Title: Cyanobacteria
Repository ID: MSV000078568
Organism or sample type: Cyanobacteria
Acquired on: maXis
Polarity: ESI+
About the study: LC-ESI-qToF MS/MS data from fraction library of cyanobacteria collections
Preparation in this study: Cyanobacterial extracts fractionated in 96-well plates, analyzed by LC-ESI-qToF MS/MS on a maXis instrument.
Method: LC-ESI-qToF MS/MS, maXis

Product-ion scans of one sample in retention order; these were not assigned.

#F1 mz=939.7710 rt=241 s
437.2641  32 | 438.2678  12 | 463.2417  4 | 477.2835  4 | 478.2842  3 | 481.2548  100 | 482.2581  34 | 483.2618  6

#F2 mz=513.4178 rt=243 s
161.0566  19 | 235.1211  15 | 237.0358  30 | 243.0463  17 | 259.1404  15 | 333.1748  19 | 432.7684  17 | 434.2557  23 | 441.2667  21 | 447.2260  16 | 460.7372  19 | 469.2901  34 | 469.3468  25 | 470.2867  29 | 478.2538  18 | 485.2542  28 | 493.7644  18 | 494.2705  28 | 494.7995  19 | 506.2355  20 | 509.2440  19 | 511.2646  100

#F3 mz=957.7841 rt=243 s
437.2631  7 | 438.2641  3 | 453.2266  5 | 459.2467  5 | 481.2579  7 | 482.2616  3 | 489.2521  3 | 497.2523  4 | 499.2657  100 | 500.2685  36 | 501.2693  8 | 503.2372  16 | 504.2381  7 | 513.2867  5

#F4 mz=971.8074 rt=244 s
437.2642  11 | 438.2658  4 | 469.2924  12 | 470.2890  4 | 481.2540  22 | 482.2578  8 | 511.2652  14 | 512.2715  5 | 513.2806  100 | 514.2840  29 | 515.2835  8

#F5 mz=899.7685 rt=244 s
133.1076  10 | 137.0244  9 | 149.0297  11 | 167.0292  15 | 198.1449  11 | 205.1606  10 | 256.2187  12 | 273.2182  11 | 274.2252  11 | 377.2451  18 | 379.2614  31 | 380.2656  11 | 395.2554  18 | 423.2554  22 | 427.2534  15 | 437.2644  17 | 441.2645  100 | 442.2666  57 | 445.2477  17 | 459.2681  53 | 460.2762  18 | 481.2522  18

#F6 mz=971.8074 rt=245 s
425.2166  3 | 437.2641  13 | 439.2702  3 | 463.2436  3 | 469.2020  7 | 469.2891  9 | 470.2883  4 | 481.2557  32 | 482.2576  15 | 483.2528  5 | 511.2652  21 | 512.2654  6 | 513.2810  100 | 514.2845  28 | 515.2894  6

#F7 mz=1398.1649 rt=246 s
437.2609  3 | 441.2632  4 | 459.2760  4 | 481.2549  100 | 482.2561  28 | 483.2606  4 | 939.5209  18 | 940.5223  9 | 941.5269  5

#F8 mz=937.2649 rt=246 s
437.2646  10 | 481.2552  100 | 482.2583  29 | 483.2620  4

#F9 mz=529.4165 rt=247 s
121.1086  11 | 166.0216  31 | 167.0223  15 | 219.1369  11 | 379.2561  12 | 382.2410  11 | 410.2412  12 | 413.2320  17 | 439.2455  100 | 440.2484  48 | 441.2568  15 | 453.2606  36 | 454.2740  13 | 455.2783  17 | 469.2415  13 | 483.2335  38 | 492.2576  13 | 498.2615  15 | 499.2675  12 | 511.2614  16 | 526.2335  16 | 527.2896  71

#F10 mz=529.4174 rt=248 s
166.0902  7 | 251.0605  6 | 329.2494  7 | 410.2393  9 | 412.2162  6 | 423.2839  7 | 436.2557  6 | 439.2457  100 | 440.2488  39 | 441.2624  7 | 442.2619  8 | 453.2615  10 | 454.2710  7 | 465.2770  9 | 469.2471  8 | 471.2391  7 | 483.2343  27 | 484.2337  6 | 491.2782  6 | 495.7649  6 | 509.2922  6 | 527.2991  23

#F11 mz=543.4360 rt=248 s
216.0201  33 | 235.0997  31 | 245.1977  29 | 271.2225  32 | 273.0640  30 | 273.2185  43 | 298.7109  40 | 353.1023  29 | 376.2322  30 | 416.6536  31 | 423.2798  38 | 427.2436  37 | 439.2541  34 | 461.2713  30 | 467.2779  32 | 486.2984  30 | 490.7888  29 | 499.2955  83 | 500.3082  51 | 525.2745  42 | 540.3027  45 | 541.2811  100

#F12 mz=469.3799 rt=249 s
169.1016  25 | 187.0837  24 | 187.1572  27 | 199.0610  52 | 219.1342  20 | 225.0470  21 | 237.9182  21 | 258.2348  27 | 258.2572  22 | 261.1849  21 | 271.1276  21 | 275.2353  37 | 381.2786  29 | 395.2513  31 | 397.2577  22 | 402.2682  22 | 414.2690  35 | 414.3015  25 | 423.5052  22 | 429.2637  21 | 451.2511  32 | 467.2791  100

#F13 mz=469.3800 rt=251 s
123.1163  31 | 180.0371  27 | 187.1491  51 | 199.0606  64 | 215.1788  27 | 273.2242  39 | 327.1912  31 | 367.2365  27 | 381.2734  81 | 393.2681  49 | 396.2450  28 | 399.2939  35 | 405.7078  27 | 407.2562  30 | 423.2667  28 | 425.2671  38 | 426.2725  29 | 427.2591  27 | 441.2920  27 | 455.2808  67 | 465.9245  28 | 467.2757  100

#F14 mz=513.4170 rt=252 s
96.0945  29 | 161.0970  30 | 172.9968  47 | 187.1135  27 | 188.1438  33 | 211.1001  29 | 219.0016  30 | 248.1854  27 | 335.2264  29 | 359.1628  28 | 371.1625  27 | 411.2113  41 | 469.2896  32 | 473.3089  39 | 475.2345  47 | 476.2218  32 | 493.2350  78 | 494.2413  55 | 495.2318  61 | 495.3062  31 | 510.2444  31 | 511.2475  100

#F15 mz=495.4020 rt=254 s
133.1211  12 | 149.0240  11 | 167.0275  13 | 185.0452  12 | 187.1434  12 | 258.2251  19 | 261.1430  14 | 263.1544  14 | 267.1158  11 | 393.7531  15 | 424.2096  12 | 451.2791  100 | 452.2835  37 | 456.2852  13 | 457.2937  37 | 458.3040  24 | 474.2851  13 | 475.3069  31 | 476.3046  16 | 477.3007  11 | 481.2896  20 | 493.3109  30

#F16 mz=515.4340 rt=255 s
152.1530  25 | 161.1299  25 | 173.0025  26 | 213.1578  28 | 257.2222  35 | 264.1486  25 | 270.2339  29 | 275.2382  54 | 284.8313  30 | 317.2061  48 | 436.0658  27 | 443.2345  34 | 455.2769  72 | 471.3039  47 | 473.2869  29 | 474.2938  28 | 477.2248  54 | 481.2999  30 | 497.2885  43 | 501.2938  42 | 512.2593  45 | 513.2720  100

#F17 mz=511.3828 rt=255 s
109.1022  36 | 173.1349  59 | 187.1426  52 | 193.1579  41 | 223.0218  36 | 239.1813  36 | 273.2253  42 | 277.0771  35 | 393.2804  46 | 455.2823  60 | 467.2361  89 | 467.2798  37 | 468.2397  79 | 469.2459  41 | 471.3012  44 | 479.2511  62 | 493.2386  100 | 495.2283  50 | 495.2736  48 | 497.2867  45 | 504.2500  37 | 509.2484  57

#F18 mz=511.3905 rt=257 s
109.1022  26 | 145.1016  26 | 165.1259  39 | 185.0507  27 | 229.0888  26 | 256.2243  35 | 262.1119  26 | 267.1615  30 | 313.1816  28 | 369.0689  25 | 432.2663  27 | 451.3173  26 | 455.2842  38 | 467.2393  100 | 468.2472  54 | 471.3101  40 | 485.2375  46 | 493.2534  82 | 496.2350  25 | 497.2880  31 | 503.2720  31 | 509.2528  45

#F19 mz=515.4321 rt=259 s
109.1002  41 | 149.1297  45 | 177.0566  44 | 183.0182  42 | 231.1808  44 | 260.1317  40 | 261.1801  42 | 273.2220  100 | 274.2328  54 | 333.1607  43 | 417.2270  47 | 440.2477  41 | 441.2598  47 | 453.2599  45 | 463.7881  42 | 471.3036  65 | 491.2568  42 | 497.2894  61 | 501.2844  67 | 512.2719  68 | 513.2758  97 | 513.3840  43

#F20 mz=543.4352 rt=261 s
147.0424  29 | 149.1306  35 | 224.8769  35 | 237.0320  30 | 275.2254  31 | 420.2847  33 | 454.2430  34 | 455.2699  30 | 466.2477  28 | 467.2349  67 | 468.2822  39 | 471.3086  28 | 481.2945  54 | 485.1718  32 | 486.2681  35 | 497.2878  29 | 501.1985  50 | 505.2336  28 | 510.2687  29 | 522.7724  36 | 541.2704  100 | 541.3177  60

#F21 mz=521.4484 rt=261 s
107.0419  10 | 135.0414  13 | 149.1345  11 | 162.1393  10 | 191.0261  10 | 213.1550  10 | 229.0658  15 | 273.2177  14 | 275.2388  15 | 311.1270  11 | 383.2546  12 | 452.7303  13 | 471.2706  18 | 479.2755  23 | 481.2559  100 | 482.2585  40 | 483.2681  14 | 489.2878  46 | 490.2903  27 | 491.2848  15 | 503.2984  15 | 504.8133  10

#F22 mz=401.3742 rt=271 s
95.0818  25 | 109.0999  34 | 125.0961  19 | 151.1159  23 | 159.1161  26 | 160.1216  19 | 161.1288  25 | 165.0893  20 | 179.1069  22 | 181.0828  29 | 199.1470  19 | 201.1636  18 | 205.1644  19 | 219.1731  24 | 255.2099  24 | 271.2088  37 | 273.2233  100 | 365.2452  27 | 366.2454  20 | 383.2614  59 | 384.2717  24 | 387.2616  31

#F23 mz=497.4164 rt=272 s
187.1850  23 | 199.0546  23 | 221.0480  46 | 223.0463  21 | 235.0580  23 | 243.1745  30 | 263.9038  21 | 275.2362  26 | 324.8176  30 | 330.9789  26 | 395.2074  22 | 411.2548  23 | 420.9391  24 | 436.2643  23 | 440.2365  22 | 448.8072  23 | 452.0843  22 | 453.2972  100 | 454.2981  78 | 481.2968  26 | 494.2944  26 | 495.2657  29

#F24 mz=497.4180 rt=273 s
137.0180  4 | 168.0685  5 | 191.1145  6 | 221.0414  12 | 222.0447  5 | 226.9739  5 | 274.3387  5 | 313.1371  8 | 393.1425  4 | 395.1809  4 | 395.2600  5 | 403.2594  5 | 426.3158  5 | 453.2978  100 | 453.4216  6 | 454.3002  24 | 455.3075  6 | 456.2876  6 | 465.2574  7 | 476.7551  5 | 494.2788  5 | 495.2703  19

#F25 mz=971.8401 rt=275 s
123.0788  3 | 302.1015  3 | 327.3427  4 | 341.1517  3 | 345.3870  3 | 453.2964  38 | 454.2985  10 | 457.7872  3 | 467.2716  5 | 472.1041  3 | 475.2997  4 | 481.2445  4 | 482.2433  5 | 495.2749  8 | 497.2858  100 | 497.3777  4 | 498.2907  49 | 499.2929  10 | 500.2995  4 | 501.2335  6 | 503.2511  6 | 512.2735  3

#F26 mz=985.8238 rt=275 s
237.0366  4 | 238.0360  3 | 423.2477  7 | 453.2965  3 | 467.2737  16 | 468.2789  6 | 469.2769  3 | 495.2651  3 | 497.2849  14 | 498.2977  4 | 511.2673  100 | 511.3582  4 | 512.2688  40 | 513.2708  6 | 514.2761  4 | 517.2606  3

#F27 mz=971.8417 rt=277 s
355.2306  3 | 453.2933  32 | 454.2969  7 | 471.2733  5 | 481.2567  4 | 482.2584  3 | 489.2851  13 | 495.2677  6 | 497.2869  100 | 498.2875  32 | 499.2940  7 | 511.2695  9 | 512.2650  3 | 513.2698  3

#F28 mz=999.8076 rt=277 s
424.2525  4 | 467.2766  12 | 468.2819  5 | 511.2665  100 | 512.2693  29 | 513.2787  7

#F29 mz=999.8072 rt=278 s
237.0378  5 | 423.2510  5 | 467.2777  12 | 511.2676  100 | 512.2700  35 | 513.2730  6

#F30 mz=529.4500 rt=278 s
123.0480  35 | 139.1188  34 | 179.1399  36 | 189.1609  47 | 194.0275  41 | 234.0306  38 | 275.2314  45 | 308.1284  42 | 341.1541  37 | 371.1425  100 | 373.6555  35 | 381.1506  35 | 419.7511  35 | 445.2282  47 | 452.3331  35 | 471.2683  44 | 497.2840  72 | 501.2907  61 | 508.2624  60 | 509.2650  37 | 527.2425  71 | 527.3032  45

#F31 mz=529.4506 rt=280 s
135.0869  31 | 160.0132  37 | 165.0970  34 | 166.0957  30 | 217.9990  51 | 252.9995  36 | 275.2316  44 | 335.1505  30 | 342.6855  36 | 349.1491  49 | 371.1430  100 | 453.2955  43 | 463.2562  35 | 479.2256  39 | 486.2862  34 | 489.2833  37 | 493.2835  32 | 497.2769  38 | 508.2567  70 | 509.7705  47 | 515.3043  35 | 527.2938  59

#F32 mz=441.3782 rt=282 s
64.9068  25 | 145.1028  43 | 149.1322  35 | 151.0717  54 | 167.0323  100 | 167.0769  25 | 169.0516  45 | 195.0643  30 | 219.1050  38 | 231.1119  24 | 231.8348  38 | 235.1044  24 | 257.2225  34 | 273.2186  61 | 274.2195  37 | 275.2370  34 | 320.1182  24 | 371.2245  28 | 405.2448  26 | 423.2485  63 | 423.3011  33 | 424.2541  36

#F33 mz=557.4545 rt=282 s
101.0050  40 | 111.9094  42 | 135.1169  42 | 217.0452  50 | 273.2190  42 | 313.0376  41 | 326.1235  35 | 371.1479  39 | 372.8864  42 | 395.1686  34 | 403.0313  36 | 420.1383  38 | 455.2356  43 | 469.0396  45 | 479.2996  48 | 488.2495  39 | 495.3016  73 | 497.3221  35 | 498.3076  38 | 513.3218  100 | 514.3102  34 | 555.2906  58

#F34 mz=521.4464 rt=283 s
149.1325  26 | 159.1155  26 | 187.1465  27 | 211.0567  28 | 213.0757  32 | 251.0528  51 | 257.2237  31 | 275.2358  69 | 276.2350  39 | 311.1515  29 | 431.2824  32 | 437.2581  58 | 441.2582  29 | 455.2787  34 | 471.2731  100 | 472.2695  41 | 479.2484  32 | 481.2550  44 | 484.2656  28 | 489.2821  78 | 490.2850  78 | 519.2747  46

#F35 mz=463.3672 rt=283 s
125.0222  46 | 136.1154  43 | 138.1309  42 | 149.0202  50 | 158.0656  39 | 189.0920  43 | 200.0741  40 | 229.2030  44 | 274.2226  41 | 279.1841  50 | 303.1186  45 | 323.2009  44 | 331.2707  56 | 337.1819  41 | 378.2457  46 | 379.2525  46 | 379.2796  56 | 398.2751  44 | 442.2700  100 | 460.2766  68 | 461.2413  42 | 461.2926  51

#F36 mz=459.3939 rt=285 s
107.0818  23 | 119.0837  17 | 145.0981  19 | 149.0188  19 | 159.1172  22 | 185.1315  20 | 187.1478  25 | 189.0901  16 | 215.1860  18 | 257.2229  27 | 273.2219  33 | 377.2495  24 | 379.2606  38 | 380.2628  16 | 397.2744  17 | 405.2388  23 | 415.2825  16 | 417.2568  26 | 423.2517  27 | 441.2618  100 | 442.2644  61 | 457.2536  48

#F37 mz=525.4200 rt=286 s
125.0190  11 | 126.0255  20 | 157.1215  12 | 175.0605  13 | 181.0530  12 | 251.0508  100 | 253.0579  10 | 409.2624  10 | 437.1967  10 | 437.2607  15 | 438.2682  11 | 439.2766  13 | 451.2370  13 | 455.2734  33 | 456.2794  17 | 463.2780  14 | 477.5017  11 | 481.2480  36 | 482.2609  31 | 499.7384  11 | 502.2458  11 | 523.2643  12

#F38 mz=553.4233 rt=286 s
121.1021  47 | 131.0652  34 | 132.9835  34 | 137.0131  36 | 195.0513  33 | 199.1100  38 | 223.1109  35 | 245.9681  40 | 297.2218  40 | 305.2601  40 | 396.9145  38 | 446.2758  37 | 453.2300  41 | 467.2734  71 | 471.2455  35 | 473.0424  34 | 495.2338  36 | 510.3406  35 | 511.2993  100 | 513.3085  46 | 520.0009  36 | 551.3381  43

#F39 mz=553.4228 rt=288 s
153.0160  45 | 154.0219  28 | 165.1252  28 | 218.1284  30 | 227.1087  31 | 231.0630  27 | 279.0443  46 | 279.0816  53 | 304.2462  31 | 342.8771  29 | 465.2552  30 | 467.2384  35 | 468.2771  38 | 492.3021  32 | 495.2787  27 | 503.3084  28 | 508.2596  40 | 511.2992  100 | 512.3102  56 | 513.3104  39 | 530.2709  36 | 551.3002  40

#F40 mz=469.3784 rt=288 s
123.0259  52 | 150.1327  65 | 165.1226  53 | 185.1349  53 | 197.0250  95 | 198.0246  56 | 199.0457  58 | 211.0369  48 | 219.1758  48 | 241.1953  66 | 273.2257  51 | 275.2489  56 | 275.2720  55 | 279.8500  51 | 313.1785  62 | 326.9974  62 | 352.2697  58 | 406.2656  57 | 427.2938  50 | 453.2607  100 | 463.7285  59 | 467.2523  86

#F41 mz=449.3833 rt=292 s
105.0709  26 | 149.0572  23 | 173.0181  100 | 174.9426  29 | 177.0544  26 | 183.1183  23 | 241.1308  25 | 243.1372  24 | 273.2212  64 | 274.2237  29 | 275.2299  33 | 299.2349  23 | 328.2440  25 | 345.2361  24 | 364.2312  25 | 375.1498  35 | 385.2674  25 | 387.2534  23 | 412.2680  43 | 429.2639  50 | 447.2582  58 | 447.2847  64

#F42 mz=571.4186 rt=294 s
140.0695  45 | 156.0957  45 | 163.1367  45 | 175.0370  48 | 187.1165  48 | 197.0222  72 | 204.0739  44 | 217.0510  49 | 247.2150  42 | 375.1799  43 | 437.2345  43 | 477.2673  43 | 493.2402  85 | 494.2472  74 | 501.2701  44 | 511.2674  41 | 531.2553  41 | 541.2646  100 | 554.6403  46 | 569.2617  61 | 569.3044  52 | 569.8369  43

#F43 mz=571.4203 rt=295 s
109.1002  47 | 140.0672  100 | 144.0161  60 | 176.0467  50 | 226.9557  48 | 249.9852  56 | 250.1048  49 | 267.0284  46 | 420.2621  72 | 435.2552  61 | 438.2753  47 | 452.2270  52 | 458.2768  65 | 471.2668  45 | 493.2519  65 | 511.2692  56 | 524.8768  60 | 526.6790  46 | 529.2648  60 | 535.2529  47 | 541.2537  93 | 569.3064  76

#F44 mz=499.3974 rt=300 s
145.1042  25 | 149.0278  25 | 175.0765  22 | 185.0429  24 | 206.1658  24 | 225.0294  26 | 227.0701  21 | 251.1350  30 | 259.1281  21 | 270.0021  25 | 271.2165  22 | 289.1023  22 | 305.9910  32 | 402.8516  23 | 429.2497  21 | 439.2660  28 | 441.2621  25 | 451.2460  23 | 453.2602  30 | 493.2835  25 | 497.2329  35 | 497.2863  100

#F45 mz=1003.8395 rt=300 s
467.2788  4 | 468.2842  5 | 511.2664  12 | 513.2819  100 | 514.2829  43 | 515.2880  9

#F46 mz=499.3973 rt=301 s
183.0962  29 | 213.0387  32 | 239.0243  26 | 257.2332  28 | 275.2379  30 | 289.0911  30 | 299.0137  30 | 307.3773  28 | 369.2332  27 | 377.1399  26 | 377.2443  30 | 381.2121  28 | 396.8827  28 | 439.2487  28 | 439.3085  30 | 455.2738  40 | 456.2743  28 | 475.2779  27 | 479.2685  37 | 489.2606  27 | 493.3004  29 | 497.2861  100

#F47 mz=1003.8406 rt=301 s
467.2726  5 | 511.2669  9 | 512.2701  3 | 513.2815  100 | 514.2829  41 | 515.2804  11

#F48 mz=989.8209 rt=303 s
319.1181  9 | 453.8740  11 | 456.2935  9 | 491.2881  14 | 496.2687  9 | 497.2634  13 | 499.2623  73 | 500.2676  14 | 510.2920  21 | 510.7810  11 | 512.2761  10 | 513.2789  100 | 514.2855  28 | 515.2811  19 | 516.3228  9 | 552.3271  10 | 597.1981  9 | 632.2513  9 | 705.8853  9 | 791.4084  13 | 915.8463  9 | 987.5366  10

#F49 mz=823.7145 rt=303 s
158.9675  7 | 317.1342  6 | 329.1376  7 | 333.2050  6 | 335.1500  6 | 411.1604  5 | 451.2284  6 | 461.2307  5 | 469.2844  6 | 476.2675  5 | 484.2209  7 | 489.2386  8 | 511.2669  15 | 513.2794  100 | 514.2868  40 | 514.8273  6 | 515.2933  10 | 535.2676  7 | 652.3566  6 | 687.0601  6 | 767.2017  6 | 787.4167  7

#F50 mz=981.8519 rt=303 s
145.0968  10 | 199.0555  16 | 199.1100  10 | 203.1736  11 | 255.0948  12 | 255.1329  11 | 275.2418  18 | 361.2026  11 | 455.2770  22 | 456.2873  11 | 457.2801  13 | 473.2862  45 | 491.2979  100 | 492.3062  11 | 493.3059  17 | 494.2466  12 | 502.2903  11 | 504.3169  10 | 509.2846  18 | 511.2585  20 | 513.2814  79 | 514.2870  15

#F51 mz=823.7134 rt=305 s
311.1779  10 | 312.1650  10 | 331.1517  8 | 333.2004  24 | 350.1588  8 | 415.4285  9 | 470.2899  8 | 476.2723  8 | 481.2574  16 | 495.2658  15 | 496.2619  8 | 509.2717  9 | 511.2634  8 | 513.2796  100 | 514.2877  42 | 515.2836  22 | 567.7251  8 | 691.2867  11 | 744.0663  8 | 745.3749  9 | 754.5239  8 | 763.0635  9

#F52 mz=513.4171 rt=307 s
167.0381  4 | 187.0676  4 | 207.0266  5 | 221.0403  6 | 273.2190  6 | 321.8936  4 | 398.1725  4 | 409.2185  5 | 451.2418  6 | 451.2817  11 | 467.2787  22 | 467.3142  48 | 468.2833  6 | 468.3191  9 | 469.2901  26 | 470.2906  9 | 479.7614  5 | 487.2721  5 | 495.2756  11 | 510.2896  6 | 511.2989  100 | 511.4062  6

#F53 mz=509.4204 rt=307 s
128.9531  15 | 189.0192  17 | 230.1987  16 | 238.9662  17 | 251.1381  18 | 259.0960  15 | 275.2323  16 | 305.2534  29 | 382.1222  18 | 417.2678  17 | 447.3277  16 | 451.2888  18 | 452.2778  15 | 467.3119  89 | 468.3126  42 | 469.2549  100 | 469.2931  30 | 470.2530  28 | 473.3242  15 | 478.2633  15 | 483.5475  15 | 499.2497  18

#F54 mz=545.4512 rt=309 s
119.0831  7 | 187.1601  9 | 203.1371  8 | 216.9720  7 | 224.0276  8 | 230.0176  8 | 257.2225  8 | 273.0978  11 | 293.1356  8 | 297.1316  7 | 328.1533  8 | 414.2372  7 | 428.3268  8 | 441.2608  100 | 442.2659  39 | 467.2372  21 | 495.2299  7 | 499.2698  33 | 500.2536  10 | 501.3159  9 | 502.3252  11 | 512.2640  9

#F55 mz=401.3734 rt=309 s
107.0482  31 | 119.0874  34 | 145.1049  58 | 151.1143  63 | 161.1301  100 | 171.1152  68 | 175.1100  35 | 177.1256  65 | 187.1478  49 | 189.0924  31 | 189.1663  30 | 200.1533  30 | 201.1744  32 | 212.1628  38 | 255.2119  57 | 258.1642  34 | 273.2180  43 | 290.2131  35 | 337.2593  31 | 347.2497  35 | 365.2430  46 | 384.2621  92

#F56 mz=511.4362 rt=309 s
137.1298  8 | 189.0136  11 | 190.0158  10 | 289.9354  7 | 318.2522  9 | 342.1699  8 | 346.0496  10 | 347.6653  8 | 430.8759  7 | 435.2776  13 | 467.3123  100 | 468.3187  10 | 469.2550  30 | 469.2945  72 | 470.2587  15 | 470.2958  13 | 471.2836  9 | 486.2471  8 | 491.2355  8 | 491.2902  12 | 495.2752  15 | 509.2869  83

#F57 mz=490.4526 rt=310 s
123.1143  20 | 149.0209  27 | 161.1315  18 | 201.1626  25 | 203.1800  20 | 245.1169  19 | 273.2181  31 | 275.2359  18 | 361.2508  23 | 379.2603  51 | 381.2774  28 | 397.2732  25 | 407.2582  29 | 425.2707  26 | 426.2694  20 | 435.2921  20 | 439.2525  22 | 453.2987  100 | 454.3013  48 | 471.3088  80 | 472.3091  24 | 473.2895  39

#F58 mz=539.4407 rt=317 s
158.1035  50 | 195.0683  50 | 198.1317  49 | 265.0671  100 | 266.0741  48 | 287.1469  46 | 337.0841  47 | 365.2758  50 | 378.1615  49 | 393.1897  48 | 451.2412  46 | 454.2353  50 | 458.9505  46 | 463.2917  58 | 465.2739  89 | 481.2552  50 | 494.3007  99 | 498.4812  51 | 499.2705  51 | 503.2340  49 | 509.2497  47 | 523.2997  57

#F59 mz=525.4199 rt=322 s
175.1504  20 | 235.0506  18 | 251.0552  34 | 263.1541  20 | 299.2450  21 | 443.2554  23 | 443.3266  21 | 447.2483  28 | 449.2632  20 | 459.6799  21 | 461.7513  24 | 463.2730  32 | 472.3209  22 | 475.3311  24 | 479.2483  40 | 479.2870  20 | 481.2888  100 | 482.2956  48 | 485.2999  20 | 509.2943  32 | 523.2745  21 | 523.3176  22

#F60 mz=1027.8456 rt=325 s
311.0803  6 | 357.2247  7 | 367.2412  9 | 391.1884  6 | 427.7182  6 | 465.2430  8 | 481.2882  8 | 505.3110  6 | 525.2844  100 | 525.3794  8 | 525.9269  11 | 526.2868  26 | 527.2991  46 | 528.3057  16 | 529.3093  17 | 530.3488  6 | 539.3104  10 | 543.2867  9 | 545.2855  7 | 556.2875  9 | 589.3003  6 | 864.1919  7

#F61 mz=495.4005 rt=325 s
109.0588  15 | 145.1020  15 | 147.0669  18 | 159.1210  15 | 166.1367  20 | 223.1055  17 | 240.1306  15 | 273.2227  20 | 377.0907  15 | 394.1691  15 | 400.2520  17 | 415.2791  15 | 435.2736  18 | 438.2927  15 | 451.2831  100 | 452.2851  58 | 453.2636  38 | 454.2693  15 | 455.2557  21 | 457.2983  15 | 474.2473  19 | 474.3123  19

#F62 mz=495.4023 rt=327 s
131.0996  3 | 185.1322  3 | 196.1062  3 | 207.1068  3 | 341.2726  4 | 439.2467  6 | 448.2837  4 | 449.2912  3 | 451.2820  100 | 451.4016  3 | 452.2849  44 | 453.2661  8 | 453.2824  4 | 461.2808  4 | 472.2490  3 | 479.2932  3

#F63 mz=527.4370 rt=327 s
168.0478  3 | 198.0588  3 | 221.0420  14 | 222.0433  5 | 297.1591  4 | 451.2820  34 | 452.2822  13 | 463.2769  5 | 463.7713  5 | 473.7790  4 | 481.2920  13 | 482.2935  9 | 483.3033  7 | 484.2932  4 | 485.2712  3 | 485.7755  5 | 486.2853  11 | 486.7992  4 | 487.2714  3 | 495.2707  52 | 496.2750  17 | 525.2818  100
